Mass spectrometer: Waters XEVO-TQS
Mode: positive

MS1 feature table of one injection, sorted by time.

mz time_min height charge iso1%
408.117 1.69 6.4e6 - -
710.374 1.79 6.5e6 - -
408.309 2.32 6.6e6 - -
571.027 2.32 6.1e6 - -
429.945 2.43 6.2e6 - -
750.762 2.53 6.5e6 - -
759.787 2.69 6.4e6 - -
571.603 2.79 6.2e6 - -
363.307 2.90 6.1e6 - -
584.277 3.06 6.0e6 - -
363.050 3.11 6.3e6 - -
124.131 3.22 5.9e6 - -
754.410 3.32 6.0e6 - -
709.669 3.37 6.5e6 - -
684.579 3.53 6.4e6 - -
753.898 3.53 5.9e6 - -
797.999 3.53 5.8e6 - -
540.430 3.69 6.3e6 - -
665.696 3.69 6.0e6 - -
751.146 3.74 6.3e6 - -
684.899 3.74 5.7e6 - -
446.397 3.85 6.4e6 - -
759.659 3.95 6.6e6 - -
584.213 4.11 6.6e6 - -
430.329 4.17 6.4e6 - -
750.698 4.17 5.7e6 - -
798.319 4.22 6.2e6 - -
622.682 4.27 5.9e6 - -
489.669 4.43 6.2e6 - -
759.723 4.48 6.3e6 - -
798.959 4.64 6.5e6 - -
408.309 4.64 6.4e6 - -
759.467 4.69 6.6e6 - -
562.321 4.69 6.6e6 - -
759.787 4.75 6.1e6 - -
518.474 4.80 6.0e6 - -
684.514 4.85 6.1e6 - -
584.405 5.38 6.4e6 - -
760.235 5.38 6.3e6 - -
534.669 5.43 6.2e6 - -
